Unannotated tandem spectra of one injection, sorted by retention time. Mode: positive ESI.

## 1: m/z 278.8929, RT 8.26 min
peak_mz | int
56.9011 | 1380
61.0231 | 1478
80.9510 | 3620
82.9171 | 1084
90.9680 | 956
104.9800 | 373
142.9770 | 615
148.9901 | 9999
221.0010 | 1443

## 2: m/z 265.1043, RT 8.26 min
peak_mz | int
56.9340 | 615
80.9240 | 9999
82.9920 | 1006
84.0221 | 586
98.9390 | 1533
102.0591 | 1683
123.0850 | 779
128.9671 | 989
134.9801 | 836
138.8900 | 532
144.9640 | 2009
149.0160 | 857
158.9590 | 1440
202.1300 | 931
204.8860 | 688
207.0011 | 535
223.0590 | 854
247.1230 | 644

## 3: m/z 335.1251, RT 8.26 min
peak_mz | int
80.9290 | 3862
101.0770 | 1972
115.1070 | 2320
122.0871 | 4541
123.0570 | 3820
135.0810 | 1550
143.1020 | 1512
149.9520 | 1716
155.0301 | 1675
161.9900 | 3232
182.1410 | 2846
199.9990 | 6484
202.0410 | 1929
204.1310 | 1682
210.0241 | 9999
214.1120 | 1844
218.0371 | 1755
268.0380 | 1892

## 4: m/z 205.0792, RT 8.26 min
peak_mz | int
54.9201 | 831
86.0060 | 373
87.9710 | 356
100.0731 | 1545
146.0511 | 390
146.9890 | 451
147.9110 | 438
150.0170 | 602
163.9920 | 4301
165.0011 | 9999
168.0330 | 506
174.0860 | 366
189.0721 | 555

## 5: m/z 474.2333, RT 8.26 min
peak_mz | int
80.9730 | 429
84.1210 | 521
102.1140 | 513
123.0910 | 2951
134.0131 | 373
159.0231 | 897
164.8981 | 537
176.1260 | 1144
203.0790 | 408
210.1670 | 433
216.1700 | 9999
220.0901 | 436
242.0881 | 369
260.0050 | 6049
298.2421 | 316
342.1811 | 305
414.0341 | 415
416.2300 | 319

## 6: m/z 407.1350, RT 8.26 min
peak_mz | int
80.9850 | 3326
82.9760 | 2266
90.9360 | 1872
105.0390 | 1399
123.0640 | 1275
134.9711 | 9999
144.9610 | 1358
158.9190 | 1325
203.0360 | 5349
220.9070 | 1101
230.8800 | 1113
242.9460 | 1031
270.9090 | 3539
288.9691 | 1905
291.0550 | 992
292.7510 | 1823
346.9930 | 1588
348.8670 | 958

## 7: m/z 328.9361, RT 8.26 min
peak_mz | int
80.9020 | 5615
82.9820 | 1944
98.9930 | 6713
104.9031 | 1052
123.1120 | 2324
135.0000 | 9999
143.0611 | 1578
144.9321 | 1346
162.9931 | 1387
181.0100 | 875
183.0710 | 1203
202.1050 | 1316
203.0721 | 8446
216.1990 | 859
220.8960 | 1153
242.7560 | 915
255.0750 | 1126
270.9630 | 4084

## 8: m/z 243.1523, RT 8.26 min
peak_mz | int
57.0201 | 1452
57.9961 | 535
61.9320 | 1247
67.0380 | 518
81.0331 | 2210
83.0270 | 510
84.1090 | 1031
85.0061 | 1605
102.0561 | 9999
102.9990 | 984
116.0690 | 663
123.1510 | 4240
128.0901 | 449
143.0300 | 2939
145.0280 | 1422
184.9270 | 536
193.1391 | 1485
202.0650 | 3418

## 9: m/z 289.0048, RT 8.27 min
peak_mz | int
64.9610 | 689
73.9901 | 332
80.9370 | 2146
82.9280 | 654
87.9400 | 677
90.9010 | 9999
104.9690 | 1667
148.1060 | 6791
158.9070 | 544
162.9650 | 911
166.1071 | 3977
168.9370 | 1395
170.9350 | 493
186.9400 | 707
220.8540 | 1460
229.0130 | 449
230.9870 | 934
271.1210 | 430

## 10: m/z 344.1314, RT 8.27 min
peak_mz | int
80.9590 | 1560
82.9460 | 518
89.0170 | 509
91.0320 | 534
102.0230 | 539
133.0650 | 655
144.0921 | 2265
144.9880 | 424
159.0810 | 415
163.8380 | 952
202.1281 | 517
203.0320 | 9999
216.1890 | 520
220.9331 | 382
226.0860 | 1389
244.0931 | 370
283.9800 | 370
286.1350 | 523

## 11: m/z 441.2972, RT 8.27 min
peak_mz | int
80.8900 | 1246
98.9850 | 2944
102.0561 | 1306
123.1340 | 778
134.8920 | 501
140.0970 | 720
184.1640 | 1085
202.0810 | 380
203.0210 | 377
301.0500 | 294
302.1820 | 349
305.1911 | 240
315.1161 | 518
323.1670 | 223
341.0320 | 252
341.3640 | 425
352.2010 | 1027
441.2990 | 9999

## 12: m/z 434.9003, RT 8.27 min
peak_mz | int
80.9160 | 5844
90.9960 | 1653
99.0231 | 1849
102.1261 | 5663
104.9341 | 1638
123.1190 | 4887
135.0031 | 2096
143.0621 | 1586
184.0861 | 2475
202.0880 | 9320
230.9590 | 1756
234.1651 | 1459
240.9550 | 2314
284.1490 | 2768
284.7110 | 2719
298.9670 | 2411
334.8130 | 9999
384.7430 | 1451

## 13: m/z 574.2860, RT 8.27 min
peak_mz | int
81.0441 | 418
91.0490 | 452
123.0950 | 2954
124.0811 | 549
144.9921 | 465
159.0570 | 2575
175.9120 | 1359
216.1420 | 9999
285.3250 | 363
298.3400 | 380
312.1400 | 918
360.1320 | 8910
386.1410 | 724
438.0481 | 576
442.3701 | 457
460.3060 | 457
514.3021 | 443
556.4830 | 382

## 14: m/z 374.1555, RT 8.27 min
peak_mz | int
73.0070 | 766
80.9650 | 924
91.0320 | 1181
99.0660 | 637
102.0850 | 1024
119.9650 | 461
134.0470 | 597
135.0720 | 771
147.9350 | 1467
160.0570 | 533
176.0461 | 9999
184.0211 | 551
200.0480 | 516
216.0081 | 522
232.9780 | 733
286.0901 | 598
287.8800 | 710
305.8760 | 474

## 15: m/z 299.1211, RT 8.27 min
peak_mz | int
54.9350 | 304
56.9250 | 418
69.0220 | 419
80.9570 | 1562
82.9281 | 687
90.9270 | 697
104.9871 | 1670
117.1040 | 941
123.1390 | 587
134.9271 | 301
162.9590 | 1193
164.0040 | 560
164.9760 | 1694
231.0280 | 417
240.9980 | 837
281.1220 | 9999

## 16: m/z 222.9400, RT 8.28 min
peak_mz | int
74.9940 | 693
80.9650 | 433
82.8970 | 322
91.0611 | 1836
91.9431 | 437
93.0430 | 991
94.9721 | 405
96.9550 | 438
104.9631 | 354
109.1490 | 348
135.0200 | 400
145.0470 | 378
148.9751 | 9999
164.9700 | 420
176.9720 | 648
181.1620 | 355
205.0820 | 1504
209.0470 | 612

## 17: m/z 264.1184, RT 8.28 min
peak_mz | int
57.9530 | 383
80.9780 | 607
102.1380 | 590
123.1571 | 450
144.0410 | 554
202.1180 | 362
204.0381 | 4426
205.9900 | 693
221.0220 | 577
221.9700 | 9999
264.1190 | 2134

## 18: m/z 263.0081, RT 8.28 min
peak_mz | int
64.9731 | 895
80.9491 | 7239
82.9181 | 8698
90.9330 | 962
98.9140 | 781
123.0700 | 1288
134.9731 | 6951
144.8480 | 1102
146.9760 | 1289
162.9960 | 1677
163.9740 | 1845
165.0020 | 1231
187.1100 | 779
203.0880 | 4859
205.1600 | 1075
217.1511 | 864
221.0591 | 9999
245.1120 | 982

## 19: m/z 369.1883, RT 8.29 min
peak_mz | int
90.9420 | 974
96.9301 | 659
104.9850 | 1056
123.0400 | 712
148.9951 | 8637
167.0300 | 8930
174.9910 | 744
191.0140 | 644
225.0411 | 726
231.0030 | 746
232.9361 | 1515
242.9431 | 609
280.9081 | 891
281.2501 | 702
288.9670 | 715
299.0270 | 9999
301.0050 | 1159
327.0990 | 2863

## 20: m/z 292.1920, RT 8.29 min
peak_mz | int
69.0410 | 2683
81.0120 | 6030
82.9600 | 3662
86.0011 | 6127
101.9800 | 2096
115.0420 | 2073
123.0860 | 9423
143.1460 | 3764
145.1460 | 2717
158.9260 | 1915
162.0180 | 1816
175.9410 | 9999
184.9860 | 2905
202.1310 | 5082
204.0110 | 1806
216.0760 | 6542
245.1920 | 1730
249.9821 | 2496

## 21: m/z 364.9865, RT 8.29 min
peak_mz | int
80.9680 | 6410
90.9290 | 4204
135.0530 | 2384
158.9730 | 1802
160.9520 | 2381
189.0140 | 5165
191.0180 | 4409
208.9850 | 1733
243.0900 | 2419
244.9960 | 4672
246.8940 | 1899
249.0640 | 9999
262.8841 | 1373
268.9211 | 1450
286.9290 | 1835
296.8370 | 2671
304.8850 | 3440
306.8380 | 2920

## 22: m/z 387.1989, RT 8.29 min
peak_mz | int
80.9321 | 5723
91.0490 | 1875
102.0721 | 2510
123.0340 | 4423
135.0090 | 9999
143.0120 | 4236
148.8760 | 2310
182.9691 | 2785
191.0040 | 3309
225.1010 | 2213
226.7970 | 2104
227.2450 | 2272
246.0461 | 3185
250.9510 | 2465
255.0770 | 3837
265.1730 | 2166
270.8800 | 1999
301.0350 | 1922

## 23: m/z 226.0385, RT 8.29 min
peak_mz | int
54.9111 | 7337
57.0150 | 463
62.9530 | 386
69.0130 | 382
79.0810 | 858
80.9881 | 3026
83.0331 | 369
95.0540 | 348
99.0471 | 414
104.9570 | 9999
109.1451 | 316
116.9820 | 885
135.0381 | 365
147.0341 | 497
206.9930 | 368

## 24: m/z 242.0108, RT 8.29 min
peak_mz | int
56.9810 | 865
81.0130 | 1053
86.1171 | 7646
99.0270 | 1039
100.9990 | 2213
114.0170 | 2328
123.1180 | 1355
126.1200 | 4372
127.9720 | 944
157.9890 | 9999
158.9850 | 1005
159.9890 | 3252
163.9390 | 817
167.9820 | 4787
175.8950 | 3779
214.0220 | 1832
216.0150 | 8578
234.0591 | 848

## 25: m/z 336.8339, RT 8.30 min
peak_mz | int
80.9840 | 9999
82.9261 | 5512
90.9950 | 2370
102.0420 | 597
123.0320 | 1142
132.9921 | 585
140.8440 | 748
143.0270 | 2326
159.0250 | 589
162.9841 | 624
200.8940 | 1232
202.0860 | 833
217.0260 | 860
218.8570 | 805
220.9091 | 1365
231.0341 | 791
268.8760 | 1018
278.9270 | 1706

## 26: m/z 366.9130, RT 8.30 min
peak_mz | int
80.9710 | 8349
82.9820 | 1857
90.9820 | 4729
105.0141 | 7084
135.0190 | 4426
162.9780 | 2221
191.0161 | 7636
203.0740 | 3056
223.0430 | 1716
226.0010 | 5976
230.9720 | 3315
240.9160 | 4004
243.9771 | 9999
249.0640 | 6757
270.9360 | 4406
298.8820 | 2363
307.0190 | 2084
308.9910 | 3210

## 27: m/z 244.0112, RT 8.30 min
peak_mz | int
54.9431 | 6150
56.9780 | 2450
62.0370 | 1412
72.9160 | 1728
81.0410 | 1946
83.0660 | 7998
84.9430 | 5463
87.0120 | 3838
102.1111 | 8243
103.1010 | 3314
104.1161 | 3408
123.1111 | 2893
144.0621 | 9999
160.0181 | 2527
164.0290 | 2619
202.2000 | 2137
225.9190 | 1414
226.2390 | 1370

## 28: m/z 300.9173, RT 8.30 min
peak_mz | int
81.0281 | 4481
83.0000 | 2948
86.0620 | 9999
87.0721 | 5089
102.1050 | 5508
104.9611 | 5232
123.1151 | 6949
124.1600 | 4468
143.0060 | 3332
159.0440 | 3111
184.8501 | 2910
202.0710 | 4315
216.1071 | 6591
217.0830 | 3367
222.9041 | 2988
241.9950 | 3035
242.8640 | 5943
283.1130 | 3036

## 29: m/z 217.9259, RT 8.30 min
peak_mz | int
55.0151 | 1753
80.9030 | 3462
82.9990 | 1915
84.1151 | 1359
85.0070 | 1616
100.0350 | 9999
101.0500 | 1229
111.0120 | 2009
111.9921 | 2832
118.0110 | 920
128.1351 | 695
128.9850 | 851
155.0930 | 1267
156.0420 | 4941
157.9740 | 867
160.1490 | 727
174.0531 | 2009
199.8520 | 681

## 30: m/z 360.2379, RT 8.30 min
peak_mz | int
61.9901 | 691
72.9960 | 535
80.9561 | 890
84.0750 | 1135
98.9871 | 2051
99.9721 | 680
102.0780 | 9999
123.1641 | 3818
142.0500 | 837
146.0601 | 543
159.0331 | 4089
163.0331 | 1226
164.0020 | 734
176.0291 | 2197
216.1250 | 5126
220.0560 | 921
260.1060 | 2636
342.1290 | 529

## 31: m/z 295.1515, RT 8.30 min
peak_mz | int
57.0021 | 904
64.9260 | 373
72.9950 | 1507
81.0571 | 1346
84.1161 | 536
85.0421 | 552
91.0011 | 9999
99.0420 | 362
102.1220 | 1354
123.1320 | 1937
143.0790 | 1504
145.0570 | 622
158.9600 | 2912
193.1640 | 353
202.1310 | 1555
216.1181 | 1276
225.0480 | 7021
227.0181 | 1626

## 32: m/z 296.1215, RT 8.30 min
peak_mz | int
56.9820 | 731
72.9761 | 1875
73.9710 | 856
80.9620 | 898
90.9980 | 4660
91.9880 | 1660
120.1071 | 775
123.1050 | 741
159.9310 | 2380
176.0680 | 998
210.0210 | 1604
216.1570 | 1017
225.1190 | 3320
226.0800 | 9999
227.0620 | 1382
227.9280 | 1101
253.1130 | 2990
279.0860 | 553

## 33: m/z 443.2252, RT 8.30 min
peak_mz | int
72.9820 | 1933
80.9461 | 2086
82.9680 | 2228
90.9720 | 2232
102.0581 | 2807
123.0800 | 3774
132.9920 | 2689
142.8930 | 2232
149.0460 | 3129
166.9720 | 2124
191.0300 | 3950
221.0910 | 9349
239.1820 | 9999
248.9480 | 5708
284.9781 | 1787
299.1270 | 2432
343.1610 | 2484
385.1000 | 2016

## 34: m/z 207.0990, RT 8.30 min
peak_mz | int
54.8981 | 326
56.9470 | 565
80.9260 | 9999
89.0611 | 445
90.9980 | 533
105.0341 | 301
123.0660 | 445
133.1300 | 482
147.0540 | 699
149.0461 | 679
161.0620 | 313
162.9641 | 656
164.0280 | 2140
165.0271 | 1011
166.0470 | 4233
189.0390 | 574

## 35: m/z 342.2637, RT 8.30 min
peak_mz | int
56.9770 | 1893
71.0050 | 961
72.9960 | 3166
73.9760 | 1112
81.0540 | 2156
83.9850 | 1119
86.1001 | 9999
91.0300 | 3553
99.0810 | 2049
123.1150 | 3523
152.0220 | 962
161.9990 | 1569
202.1420 | 1523
226.0621 | 1465
260.1611 | 991
282.1540 | 1103
300.0530 | 2904
326.0251 | 1727

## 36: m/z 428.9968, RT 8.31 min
peak_mz | int
80.9201 | 6386
90.9871 | 3684
98.9730 | 8544
104.9840 | 5180
123.1161 | 3174
135.0320 | 4357
158.9580 | 2824
167.0121 | 3213
191.0550 | 3125
225.0150 | 2717
234.9731 | 2863
240.9740 | 8271
244.9880 | 3105
248.9700 | 4116
255.0101 | 2780
293.0591 | 3034
302.8930 | 3955
359.0110 | 9999

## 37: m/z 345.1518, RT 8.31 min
peak_mz | int
80.9400 | 6693
82.9201 | 5358
90.9781 | 4242
101.9970 | 2202
123.0650 | 1678
140.9131 | 1154
158.9300 | 1124
188.9260 | 1120
197.0491 | 756
203.0290 | 925
204.0170 | 3621
208.9580 | 1069
216.9150 | 1024
222.0210 | 9999
224.9490 | 795
227.0000 | 982
286.7910 | 1195
287.1520 | 1062

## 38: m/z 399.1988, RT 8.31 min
peak_mz | int
56.9871 | 6629
70.9700 | 3095
80.9191 | 5820
83.0420 | 5778
90.9831 | 2483
101.0190 | 4723
111.0251 | 4937
123.0260 | 3746
129.0321 | 2959
134.9700 | 9999
142.9450 | 3150
199.0791 | 9696
202.1170 | 2638
203.1250 | 5428
213.0630 | 5867
272.9910 | 3978
299.2390 | 3307
341.0580 | 2672

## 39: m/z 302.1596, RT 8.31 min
peak_mz | int
57.0230 | 307
58.0310 | 992
62.0020 | 760
80.9970 | 912
84.0551 | 345
85.0370 | 394
86.0730 | 415
99.0480 | 1395
102.0390 | 9999
123.1301 | 3650
128.1211 | 447
144.9780 | 489
162.0421 | 795
176.0171 | 871
184.1180 | 365
202.0271 | 2668

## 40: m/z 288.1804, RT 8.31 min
peak_mz | int
57.9120 | 753
72.0460 | 1081
74.0610 | 9999
80.9710 | 1056
82.9850 | 1968
85.0070 | 4954
99.9780 | 1542
107.9870 | 794
115.0380 | 822
135.0540 | 1498
146.8590 | 984
147.1830 | 870
148.9681 | 875
156.0810 | 1827
161.9720 | 3008
165.0670 | 1460
176.0000 | 1054
269.9220 | 767

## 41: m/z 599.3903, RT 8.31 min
peak_mz | int
84.0500 | 1129
102.0461 | 2909
123.1111 | 2011
159.0160 | 383
166.0860 | 1240
184.1481 | 9411
201.9980 | 694
216.1470 | 9044
245.0961 | 382
285.1801 | 952
298.2130 | 9999
302.1490 | 1709
324.2661 | 406
385.3311 | 4615
416.1281 | 582
459.2850 | 419
467.2650 | 683
499.3290 | 3172

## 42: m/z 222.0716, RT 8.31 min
peak_mz | int
73.0630 | 2428
74.0130 | 959
80.9590 | 453
91.0260 | 2491
92.0680 | 1527
100.1130 | 307
163.9931 | 308
166.0021 | 614
202.1260 | 334
204.0311 | 9999

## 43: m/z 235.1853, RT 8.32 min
peak_mz | int
56.9761 | 9999
81.0101 | 947
85.9810 | 1524
90.9470 | 680
95.0890 | 1094
98.9940 | 906
100.9760 | 711
102.0620 | 2174
109.0471 | 612
119.0880 | 681
123.1340 | 1682
160.9291 | 555
164.9990 | 786
175.1660 | 517
177.0461 | 1000
179.1861 | 9721
193.1840 | 492
217.2241 | 918

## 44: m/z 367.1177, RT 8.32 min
peak_mz | int
58.9711 | 2738
80.9450 | 9999
82.9870 | 2591
90.8850 | 5000
105.0181 | 9763
134.9910 | 4843
162.9100 | 2521
186.9940 | 4974
191.1150 | 7710
203.1111 | 6300
226.0370 | 5350
230.9881 | 5025
240.7360 | 2377
244.0611 | 9830
249.0350 | 8893
270.9640 | 4919
289.0370 | 2531
308.9770 | 2255

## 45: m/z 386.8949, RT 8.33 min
peak_mz | int
80.9031 | 6630
82.8921 | 1777
90.9721 | 1181
102.1031 | 1067
123.1100 | 1522
135.0211 | 9999
142.9830 | 2140
183.0000 | 1005
190.9101 | 1482
193.0360 | 1357
220.8450 | 1069
224.9930 | 1031
227.0620 | 1155
250.9840 | 1825
255.1150 | 1455
268.8290 | 1198
270.8320 | 2668
328.8000 | 1235

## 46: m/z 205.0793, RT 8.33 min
peak_mz | int
44.9031 | 1013
56.9771 | 554
80.9741 | 9999
89.0571 | 523
90.9860 | 626
95.0501 | 340
123.0640 | 548
133.0940 | 515
147.0060 | 1012
149.0370 | 686
151.0330 | 356
161.0860 | 344
162.9750 | 421
164.0260 | 2058
165.0380 | 973
166.0090 | 5112
189.0511 | 648

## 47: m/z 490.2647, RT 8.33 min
peak_mz | int
80.8800 | 2778
99.0231 | 1231
123.0910 | 4761
145.0410 | 1095
164.0800 | 957
184.0511 | 1143
196.8330 | 1292
202.0810 | 1152
203.1870 | 1222
216.1711 | 1243
216.8161 | 1073
246.1130 | 9999
256.9890 | 1753
281.0481 | 1387
284.7890 | 1075
390.1530 | 2072
419.8730 | 1560
473.2691 | 960

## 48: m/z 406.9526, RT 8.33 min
peak_mz | int
80.9471 | 4553
82.9820 | 2494
90.9760 | 1985
102.0300 | 1348
105.0330 | 1531
123.0880 | 1315
135.0090 | 9999
144.9300 | 1877
203.0611 | 4360
220.8910 | 1767
230.8900 | 1263
232.8820 | 1493
270.9831 | 4194
280.8840 | 1257
288.9890 | 2627
291.0150 | 1172
292.8400 | 1593
348.7790 | 1222

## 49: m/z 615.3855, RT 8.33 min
peak_mz | int
81.0020 | 1885
102.0831 | 4631
123.1641 | 5413
199.9680 | 1670
216.1051 | 9999
246.1240 | 1695
298.0620 | 1274
315.1591 | 1186
357.1711 | 1150
371.0610 | 3706
371.4310 | 1318
401.2310 | 5058
468.2710 | 1350
475.1920 | 1660
515.1541 | 2127
515.4720 | 2667
555.2750 | 1408
597.3060 | 1353

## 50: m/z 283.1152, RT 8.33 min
peak_mz | int
54.8980 | 1092
56.9751 | 392
80.9800 | 499
82.9920 | 350
88.0390 | 3742
142.0591 | 9999
146.9500 | 302
176.9930 | 354
222.9971 | 372
224.9870 | 305

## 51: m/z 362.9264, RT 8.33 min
peak_mz | int
80.9341 | 734
90.9510 | 9999
102.0441 | 313
121.1360 | 375
123.0530 | 413
149.0070 | 414
158.9550 | 6459
226.8970 | 1266
244.9310 | 493
304.8400 | 908
305.2390 | 407

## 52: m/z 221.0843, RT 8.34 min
peak_mz | int
56.9780 | 576
72.9590 | 2348
74.9680 | 951
81.0060 | 828
82.9821 | 399
90.9911 | 1777
92.9190 | 1005
95.0360 | 471
97.0410 | 671
105.0120 | 575
121.1311 | 482
123.0631 | 383
135.0421 | 821
149.0400 | 9999
163.0230 | 668
176.9821 | 628
205.0420 | 2085
208.9720 | 871

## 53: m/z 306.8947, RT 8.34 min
peak_mz | int
80.9041 | 4338
82.9380 | 1154
88.9921 | 996
90.9211 | 9999
120.9451 | 3762
135.0580 | 1452
165.0800 | 1201
166.0350 | 1456
170.9771 | 6474
186.9750 | 1355
188.9671 | 1310
190.9910 | 6907
212.9870 | 2500
229.0490 | 1365
238.9110 | 1066
246.9400 | 1908
248.9751 | 8716
289.1880 | 1513

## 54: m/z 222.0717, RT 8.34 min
peak_mz | int
57.0101 | 524
57.9350 | 866
73.0201 | 8173
77.0800 | 442
81.0070 | 633
91.0480 | 9999
95.0851 | 2347
102.1100 | 593
104.9840 | 743
123.0431 | 528
137.1000 | 626
142.9561 | 818
161.0621 | 664
163.0381 | 430
163.9790 | 661
164.9700 | 613
175.0540 | 602
203.0350 | 785

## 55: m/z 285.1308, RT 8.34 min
peak_mz | int
71.0330 | 317
80.9800 | 9999
82.9680 | 335
84.0560 | 612
88.0200 | 388
90.9680 | 3691
98.9671 | 572
123.0770 | 613
142.0970 | 330
143.1180 | 530
144.1190 | 450
148.9590 | 1256
158.9920 | 420
217.0860 | 733
225.0590 | 436
269.0691 | 468

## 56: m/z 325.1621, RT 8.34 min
peak_mz | int
80.9130 | 9999
82.9800 | 3121
90.9960 | 1889
123.0600 | 1887
140.9320 | 1928
149.0260 | 2881
163.0520 | 1828
164.9400 | 2178
182.9690 | 1950
188.9211 | 3666
192.9610 | 3117
198.9230 | 2255
205.0200 | 2073
206.9330 | 2304
265.1140 | 3482
266.7990 | 3190
267.1800 | 4280
307.1031 | 2074

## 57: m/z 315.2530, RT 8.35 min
peak_mz | int
81.0550 | 3379
84.1191 | 1404
85.0721 | 1433
91.0370 | 1754
102.0721 | 9999
121.1200 | 1632
123.1210 | 5678
134.9570 | 2751
139.1371 | 2389
143.0591 | 1853
145.0160 | 2052
149.0380 | 1506
189.0461 | 1594
193.1611 | 5663
202.1080 | 3554
203.1210 | 2025
246.1611 | 3625
302.1820 | 1423

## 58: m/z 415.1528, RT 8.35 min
peak_mz | int
73.0640 | 964
80.9430 | 2477
82.9510 | 1680
90.9410 | 3618
104.9240 | 869
119.1131 | 9999
123.0000 | 1186
142.9250 | 5991
158.9890 | 853
210.8700 | 926
218.9700 | 1183
221.0070 | 2395
234.8580 | 953
278.9550 | 1654
288.9200 | 2279
298.9550 | 1202
344.9410 | 1838
357.0190 | 1058

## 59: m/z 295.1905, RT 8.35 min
peak_mz | int
56.9610 | 626
73.0051 | 1669
80.9990 | 1340
84.0800 | 583
85.0490 | 392
90.9911 | 9999
99.0230 | 316
102.1171 | 1391
143.0790 | 853
145.0650 | 504
158.9460 | 2907
202.1080 | 1540
216.1230 | 966
221.1310 | 325
225.0441 | 7426
227.0011 | 1431

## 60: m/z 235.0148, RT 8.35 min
peak_mz | int
57.0290 | 9999
69.0420 | 561
80.9540 | 960
86.0381 | 1397
90.9161 | 614
95.0460 | 667
98.9690 | 856
101.0621 | 557
102.0400 | 1942
109.1190 | 655
123.1080 | 2180
133.0570 | 559
147.0500 | 499
165.0180 | 679
175.0421 | 601
177.0090 | 1102
178.9921 | 9877
217.1840 | 1110

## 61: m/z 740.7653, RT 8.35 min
peak_mz | int
80.9270 | 2236
90.8870 | 2104
134.9491 | 2678
158.8651 | 1659
216.9061 | 9999
226.9260 | 3425
274.8791 | 2522
284.9670 | 1767
342.8660 | 3725
364.8000 | 2098
388.7780 | 1817
400.8710 | 2494
410.8750 | 3069
468.7950 | 1888
486.9980 | 1965
488.9531 | 2235
500.8450 | 1970
600.7940 | 1887

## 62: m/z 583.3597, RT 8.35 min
peak_mz | int
80.9930 | 1391
84.0870 | 1141
85.9960 | 1333
122.9700 | 1721
168.1231 | 1301
201.9300 | 2756
216.0571 | 9999
285.2951 | 1342
298.0570 | 2097
334.7760 | 1172
369.2290 | 3119
375.6611 | 1484
382.9230 | 785
391.3590 | 872
432.7701 | 1333
483.4081 | 1274
485.5250 | 878
533.3330 | 1027

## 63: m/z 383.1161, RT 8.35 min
peak_mz | int
80.8891 | 1018
82.9560 | 500
123.1070 | 399
126.1121 | 516
134.8890 | 1106
188.9880 | 477
203.0520 | 9999
206.9651 | 341
216.0811 | 747
216.9100 | 354
242.0260 | 1561
246.9570 | 635
265.0320 | 402
267.0190 | 628
314.8101 | 408
324.9280 | 560
342.8800 | 738
365.0040 | 417

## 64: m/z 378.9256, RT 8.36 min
peak_mz | int
80.9491 | 9999
82.9360 | 4331
106.9970 | 1282
123.0421 | 1964
134.8870 | 4077
143.0771 | 2868
175.0890 | 1183
184.8990 | 1633
198.8781 | 1373
202.1530 | 2485
216.1760 | 2037
242.9480 | 2563
250.0941 | 1223
260.1241 | 1420
272.1780 | 1180
310.8580 | 1578
319.0001 | 1210
321.0070 | 1969

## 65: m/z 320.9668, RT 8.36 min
peak_mz | int
80.9581 | 9999
82.9910 | 4216
90.9680 | 1059
98.9361 | 2463
123.1120 | 1552
135.0660 | 7381
140.9350 | 1751
143.0340 | 1380
144.9370 | 2772
165.0261 | 782
184.9510 | 3673
193.2130 | 1003
202.0410 | 1832
203.0130 | 9970
205.0441 | 1040
214.1451 | 867
262.8890 | 1037
263.2800 | 822

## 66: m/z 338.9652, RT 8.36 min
peak_mz | int
64.9491 | 931
80.9171 | 3632
82.9451 | 2859
90.9881 | 3872
104.9800 | 3100
134.9451 | 9999
142.9200 | 990
144.9430 | 2719
158.9100 | 2063
172.9300 | 1940
185.0280 | 915
203.0270 | 8573
220.9940 | 1899
222.8700 | 1608
224.9520 | 898
242.8560 | 1778
244.9530 | 1383
270.9190 | 3469

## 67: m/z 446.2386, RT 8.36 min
peak_mz | int
72.9991 | 1819
81.0190 | 703
90.9900 | 1753
99.0310 | 9999
102.0881 | 1793
123.0981 | 1450
149.0020 | 942
149.9790 | 755
184.0400 | 631
202.0880 | 1537
204.2020 | 782
225.0080 | 703
246.0920 | 1128
346.1530 | 746
358.8850 | 1285
359.2101 | 705
359.9380 | 6288
387.9341 | 687

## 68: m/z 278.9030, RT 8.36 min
peak_mz | int
56.9691 | 1191
60.9491 | 1228
80.9140 | 4409
82.9441 | 1232
86.9990 | 521
91.0120 | 1113
104.9770 | 340
142.9910 | 583
148.9230 | 9999
218.9740 | 359
220.9200 | 1589
260.9580 | 312

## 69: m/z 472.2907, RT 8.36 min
peak_mz | int
80.9671 | 1386
101.0650 | 726
102.0490 | 5999
103.0450 | 1083
123.1410 | 3765
133.1370 | 923
158.9501 | 967
164.8161 | 972
176.0001 | 799
184.0861 | 1280
202.1720 | 832
210.0180 | 1247
216.0981 | 9353
258.1130 | 9999
331.0751 | 1039
332.3331 | 926
371.3441 | 1185
372.1860 | 2320

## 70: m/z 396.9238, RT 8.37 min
peak_mz | int
80.9120 | 4189
82.9481 | 2167
90.9660 | 978
135.0551 | 9999
142.9581 | 778
144.9210 | 800
203.1050 | 5180
220.9510 | 1753
223.0140 | 792
242.8981 | 879
244.9040 | 713
260.8690 | 795
270.8781 | 2820
278.9970 | 1077
282.9090 | 909
300.8191 | 707
328.8140 | 787
339.0821 | 1269

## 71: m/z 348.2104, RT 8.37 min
peak_mz | int
80.9560 | 1626
82.9850 | 1661
83.9670 | 679
90.9610 | 824
144.9551 | 1341
147.0600 | 2490
149.0300 | 706
175.1060 | 847
184.1501 | 9198
185.1470 | 9999
212.9491 | 1200
231.0100 | 2069
232.9460 | 1067
280.9140 | 770
289.0340 | 1568
290.9160 | 1490
291.3281 | 868
331.1210 | 875

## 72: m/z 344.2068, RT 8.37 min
peak_mz | int
80.9650 | 1136
84.1000 | 417
86.0670 | 996
86.9380 | 379
91.1210 | 458
123.0810 | 2527
143.0451 | 482
144.0410 | 2367
149.9650 | 509
159.0890 | 517
164.0311 | 1234
193.2260 | 397
203.0930 | 9999
212.0791 | 383
215.9350 | 331
220.0741 | 554
221.0260 | 354
225.9770 | 862

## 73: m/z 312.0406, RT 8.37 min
peak_mz | int
73.0230 | 1286
80.9960 | 713
86.0481 | 556
90.9671 | 2541
107.8861 | 735
123.0820 | 534
134.0390 | 780
164.0430 | 813
176.0721 | 9999
190.0570 | 890
221.0580 | 2575
222.0540 | 3689
225.0420 | 1140
225.9590 | 1249
239.0280 | 1817
240.0570 | 4553
251.9270 | 767
264.0851 | 3928

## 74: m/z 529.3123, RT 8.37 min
peak_mz | int
80.9961 | 1639
102.0670 | 9999
123.1180 | 4817
164.8911 | 1686
184.1320 | 4027
190.9780 | 1015
223.0641 | 1216
228.1320 | 1052
233.0751 | 923
246.0840 | 1753
285.1941 | 1168
290.8290 | 960
325.0520 | 897
346.1030 | 1104
413.1110 | 866
429.1561 | 4128
469.0781 | 1198
493.2191 | 1035

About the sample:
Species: Homo sapiens
MS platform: Orbitrap Eclipse
Preparation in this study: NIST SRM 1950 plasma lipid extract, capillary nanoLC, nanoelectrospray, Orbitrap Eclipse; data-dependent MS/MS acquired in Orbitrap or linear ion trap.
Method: MS/MS in quadrupole linear ion trap
Material: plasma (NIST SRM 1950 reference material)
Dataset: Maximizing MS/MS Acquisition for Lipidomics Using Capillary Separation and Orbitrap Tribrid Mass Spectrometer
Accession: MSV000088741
